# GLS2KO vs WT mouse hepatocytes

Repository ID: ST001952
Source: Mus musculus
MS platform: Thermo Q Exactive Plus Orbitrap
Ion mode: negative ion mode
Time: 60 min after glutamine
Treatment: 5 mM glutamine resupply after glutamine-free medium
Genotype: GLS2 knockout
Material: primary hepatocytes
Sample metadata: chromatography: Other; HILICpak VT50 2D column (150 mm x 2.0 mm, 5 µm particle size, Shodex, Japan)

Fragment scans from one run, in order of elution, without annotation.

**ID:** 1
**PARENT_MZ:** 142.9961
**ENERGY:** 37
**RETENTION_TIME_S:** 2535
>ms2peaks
	54.7327 ... 4
	57.0975 ... 4
	72.0779 ... 10
	75.0088 ... 100
//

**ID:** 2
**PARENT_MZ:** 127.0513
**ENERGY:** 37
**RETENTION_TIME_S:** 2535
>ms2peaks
	126.9050 ... 100
	127.0495 ... 1
//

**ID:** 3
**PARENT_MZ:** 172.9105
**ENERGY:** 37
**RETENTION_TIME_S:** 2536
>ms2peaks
	72.9934 ... 2
	75.0089 ... 100
	87.0074 ... 2
	139.9983 ... 2
	154.9475 ... 28
//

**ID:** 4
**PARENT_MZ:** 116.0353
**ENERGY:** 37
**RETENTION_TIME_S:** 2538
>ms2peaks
	54.3758 ... 19
	58.1623 ... 19
	70.9487 ... 100
	72.3342 ... 20
	83.9090 ... 19
	97.3828 ... 23
//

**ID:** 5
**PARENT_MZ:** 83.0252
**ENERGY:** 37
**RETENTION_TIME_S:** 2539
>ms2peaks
	50.8846 ... 9
	59.9964 ... 9
	62.1140 ... 9
	62.2707 ... 10
	83.0250 ... 100
//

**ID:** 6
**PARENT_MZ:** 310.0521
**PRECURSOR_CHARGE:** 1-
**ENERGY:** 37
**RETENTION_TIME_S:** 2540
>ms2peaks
	101.9472 ... 54
	102.0562 ... 100
	174.0765 ... 97
	180.8452 ... 51
	188.1646 ... 57
	212.0359 ... 60
//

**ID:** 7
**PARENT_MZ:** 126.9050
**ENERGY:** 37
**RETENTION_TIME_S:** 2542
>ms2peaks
	126.9051 ... 100
//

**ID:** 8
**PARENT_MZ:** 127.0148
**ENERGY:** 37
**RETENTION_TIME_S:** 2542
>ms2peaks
	126.9051 ... 100
	127.0488 ... 1
//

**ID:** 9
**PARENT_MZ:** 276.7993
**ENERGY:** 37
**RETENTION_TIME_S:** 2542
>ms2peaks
	126.9049 ... 100
	136.0350 ... 2
	255.7656 ... 2
	276.7996 ... 97
//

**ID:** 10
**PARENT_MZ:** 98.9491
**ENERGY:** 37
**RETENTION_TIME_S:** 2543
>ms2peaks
	51.7866 ... 2
	57.8338 ... 3
	61.2350 ... 3
	80.1328 ... 3
	82.9535 ... 3
	98.9490 ... 100
//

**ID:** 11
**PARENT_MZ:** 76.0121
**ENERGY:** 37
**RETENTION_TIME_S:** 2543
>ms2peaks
	53.6263 ... 15
	55.8202 ... 16
	60.0922 ... 16
	72.8017 ... 31
	74.3439 ... 14
	76.0120 ... 100
//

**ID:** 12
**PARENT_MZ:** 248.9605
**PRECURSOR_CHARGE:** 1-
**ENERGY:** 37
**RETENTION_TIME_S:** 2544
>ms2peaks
	72.8868 ... 17
	95.0109 ... 9
	95.0252 ... 9
	112.9854 ... 100
	136.0421 ... 12
	149.1503 ... 10
	169.1228 ... 10
	226.7583 ... 10
	234.7926 ... 10
//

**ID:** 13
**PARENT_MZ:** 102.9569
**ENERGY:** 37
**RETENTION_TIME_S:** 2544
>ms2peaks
	51.0122 ... 93
	57.3559 ... 82
	59.7167 ... 75
	63.0239 ... 100
	67.6460 ... 82
	72.0815 ... 95
//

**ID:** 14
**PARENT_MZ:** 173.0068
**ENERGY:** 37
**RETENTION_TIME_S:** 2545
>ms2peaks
	75.0088 ... 100
	154.9476 ... 33
//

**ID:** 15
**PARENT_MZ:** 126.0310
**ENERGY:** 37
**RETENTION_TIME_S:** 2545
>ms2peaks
	63.1640 ... 44
	72.3639 ... 73
	72.3673 ... 48
	126.0309 ... 100
//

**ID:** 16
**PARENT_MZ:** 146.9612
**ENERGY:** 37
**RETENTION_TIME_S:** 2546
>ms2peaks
	55.2848 ... 37
	56.5762 ... 41
	68.5391 ... 44
	72.0208 ... 100
	94.8164 ... 35
	97.7155 ... 40
	114.2537 ... 38
//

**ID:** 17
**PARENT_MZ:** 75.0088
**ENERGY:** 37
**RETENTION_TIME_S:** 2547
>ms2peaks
	72.9931 ... 5
	75.0088 ... 100
//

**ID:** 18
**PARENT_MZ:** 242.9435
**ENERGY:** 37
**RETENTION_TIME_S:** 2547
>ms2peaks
	77.0783 ... 6
	77.9571 ... 6
	118.9661 ... 13
	146.9611 ... 65
	174.9564 ... 100
	175.0829 ... 6
//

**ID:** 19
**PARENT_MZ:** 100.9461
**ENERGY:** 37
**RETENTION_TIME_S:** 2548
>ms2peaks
	51.9421 ... 7
	83.9323 ... 8
	85.0626 ... 8
	100.9462 ... 100
//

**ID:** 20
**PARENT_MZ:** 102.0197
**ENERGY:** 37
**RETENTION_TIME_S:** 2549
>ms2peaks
	54.2663 ... 84
	73.3017 ... 100
	90.5351 ... 86
//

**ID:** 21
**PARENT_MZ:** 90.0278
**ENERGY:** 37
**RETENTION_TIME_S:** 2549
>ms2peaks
	52.8963 ... 100
	54.1668 ... 84
//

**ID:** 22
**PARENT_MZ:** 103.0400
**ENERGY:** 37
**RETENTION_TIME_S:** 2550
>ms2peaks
	72.3486 ... 100
	85.2635 ... 73
	100.9328 ... 70
//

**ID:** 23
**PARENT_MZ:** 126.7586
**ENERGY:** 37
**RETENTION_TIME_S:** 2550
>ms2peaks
	126.9051 ... 100
//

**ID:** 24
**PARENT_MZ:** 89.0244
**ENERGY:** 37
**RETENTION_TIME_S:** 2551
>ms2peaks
	58.8611 ... 1
	59.4482 ... 2
	71.0137 ... 4
	72.1222 ... 4
	89.0244 ... 100
//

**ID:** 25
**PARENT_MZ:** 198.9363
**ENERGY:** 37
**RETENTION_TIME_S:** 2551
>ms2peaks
	98.9569 ... 86
	106.9208 ... 51
	114.9513 ... 100
	142.9462 ... 82
//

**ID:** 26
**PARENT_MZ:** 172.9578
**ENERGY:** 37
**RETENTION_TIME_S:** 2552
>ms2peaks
	75.0088 ... 100
	106.1046 ... 2
	154.9476 ... 37
	172.9579 ... 4
//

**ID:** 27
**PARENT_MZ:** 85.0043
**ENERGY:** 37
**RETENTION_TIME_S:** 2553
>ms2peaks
	72.4416 ... 9
	85.0044 ... 100
//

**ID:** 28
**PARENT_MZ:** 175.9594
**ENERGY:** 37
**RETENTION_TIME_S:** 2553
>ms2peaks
	53.4562 ... 14
	61.6860 ... 16
	70.9793 ... 100
	72.4762 ... 18
	75.9088 ... 14
	80.7301 ... 16
	129.3528 ... 17
	147.9648 ... 32
//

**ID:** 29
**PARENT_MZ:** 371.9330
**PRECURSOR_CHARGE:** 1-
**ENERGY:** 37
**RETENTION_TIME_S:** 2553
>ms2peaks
	57.9880 ... 41
	63.6063 ... 35
	80.1804 ... 45
	98.7404 ... 44
	126.9048 ... 100
	207.6534 ... 48
	256.2045 ... 49
//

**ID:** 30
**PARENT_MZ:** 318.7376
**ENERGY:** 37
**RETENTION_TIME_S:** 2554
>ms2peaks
	72.1473 ... 7
	72.1508 ... 6
	89.1685 ... 5
	90.9935 ... 5
	126.9057 ... 23
	181.4879 ... 4
	274.4364 ... 5
	318.7378 ... 100
//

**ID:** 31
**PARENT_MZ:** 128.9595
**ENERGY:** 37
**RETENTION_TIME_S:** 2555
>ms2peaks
	51.7410 ... 90
	51.7714 ... 81
	52.8997 ... 78
	59.8711 ... 100
	71.2231 ... 87
	74.3159 ... 77
	113.1499 ... 77
	124.0967 ... 85
	124.7638 ... 80
//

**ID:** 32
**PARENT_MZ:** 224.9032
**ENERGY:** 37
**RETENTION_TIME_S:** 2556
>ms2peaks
	126.9050 ... 100
	224.9035 ... 3
//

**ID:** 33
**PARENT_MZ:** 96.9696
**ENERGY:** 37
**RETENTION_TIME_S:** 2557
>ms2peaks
	78.9592 ... 100
	87.6473 ... 9
//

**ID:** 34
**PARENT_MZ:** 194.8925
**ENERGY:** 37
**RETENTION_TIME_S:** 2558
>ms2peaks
	126.9052 ... 100
	194.8928 ... 4
//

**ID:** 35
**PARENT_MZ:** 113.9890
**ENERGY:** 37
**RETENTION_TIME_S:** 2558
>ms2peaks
	56.1195 ... 49
	72.2900 ... 100
	72.7928 ... 47
	79.3448 ... 53
	94.1303 ... 54
	99.5052 ... 45
	102.4124 ... 48
	108.6609 ... 55
//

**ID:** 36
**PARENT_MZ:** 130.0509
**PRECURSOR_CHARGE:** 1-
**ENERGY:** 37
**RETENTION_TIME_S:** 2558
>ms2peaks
	113.1397 ... 100
	128.3020 ... 89
//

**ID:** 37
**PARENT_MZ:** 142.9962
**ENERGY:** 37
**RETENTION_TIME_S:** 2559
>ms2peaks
	55.0556 ... 5
	72.0798 ... 9
	75.0088 ... 100
	127.0618 ... 5
	137.1365 ... 5
//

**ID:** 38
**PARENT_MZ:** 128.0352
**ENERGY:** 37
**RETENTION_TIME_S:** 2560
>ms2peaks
	67.2742 ... 11
	71.5879 ... 11
	72.1752 ... 14
	72.3237 ... 19
	80.6625 ... 11
	93.0139 ... 11
	107.7763 ... 12
	123.6143 ... 12
	128.0349 ... 100
//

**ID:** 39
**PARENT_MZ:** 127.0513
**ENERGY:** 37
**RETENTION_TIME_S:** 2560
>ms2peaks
	126.9050 ... 100
	127.0488 ... 1
//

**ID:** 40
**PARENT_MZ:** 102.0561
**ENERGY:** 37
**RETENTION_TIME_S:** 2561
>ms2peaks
	83.1883 ... 100
//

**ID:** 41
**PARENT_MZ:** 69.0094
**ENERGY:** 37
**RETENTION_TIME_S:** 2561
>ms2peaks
	69.0095 ... 100
//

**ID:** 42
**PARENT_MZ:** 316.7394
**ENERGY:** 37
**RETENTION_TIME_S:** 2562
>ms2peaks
	112.9861 ... 11
	126.9055 ... 12
	140.9515 ... 2
	316.7394 ... 100
//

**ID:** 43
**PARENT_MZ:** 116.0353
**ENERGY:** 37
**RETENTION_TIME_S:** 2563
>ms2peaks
	62.0346 ... 28
	70.9455 ... 100
	88.0405 ... 27
	116.0352 ... 36
//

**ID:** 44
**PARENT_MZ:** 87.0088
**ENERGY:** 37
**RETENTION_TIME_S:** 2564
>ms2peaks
	52.7551 ... 68
	55.6273 ... 59
	73.4327 ... 68
	87.0086 ... 100
//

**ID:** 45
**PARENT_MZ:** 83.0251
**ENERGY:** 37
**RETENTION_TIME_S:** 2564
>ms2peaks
	51.0403 ... 11
	51.5784 ... 9
	54.6069 ... 9
	72.8067 ... 12
	83.0251 ... 100
//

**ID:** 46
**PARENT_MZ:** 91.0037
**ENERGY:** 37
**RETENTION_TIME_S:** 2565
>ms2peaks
	59.1982 ... 44
	69.6698 ... 41
	72.0639 ... 100
	78.7626 ... 38
	83.3713 ... 38
//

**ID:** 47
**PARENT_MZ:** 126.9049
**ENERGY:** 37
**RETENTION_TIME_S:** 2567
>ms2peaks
	126.9051 ... 100
//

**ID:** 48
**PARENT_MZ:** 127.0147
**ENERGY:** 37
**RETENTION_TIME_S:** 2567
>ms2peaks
	126.9052 ... 100
//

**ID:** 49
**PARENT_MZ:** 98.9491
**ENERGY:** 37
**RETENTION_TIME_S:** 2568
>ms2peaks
	66.2596 ... 3
	77.2364 ... 3
	84.5594 ... 2
	94.1912 ... 2
	95.0819 ... 3
	96.1584 ... 3
	98.9491 ... 100
//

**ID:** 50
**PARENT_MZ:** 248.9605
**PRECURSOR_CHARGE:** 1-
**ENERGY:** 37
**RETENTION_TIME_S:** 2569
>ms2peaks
	71.6311 ... 13
	112.9856 ... 100
	114.4908 ... 10
	125.1164 ... 13
	216.9812 ... 10
//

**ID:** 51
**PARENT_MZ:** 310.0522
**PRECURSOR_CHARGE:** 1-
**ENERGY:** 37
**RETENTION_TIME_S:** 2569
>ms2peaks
	80.8780 ... 59
	102.0557 ... 100
	116.0566 ... 60
	170.0433 ... 68
//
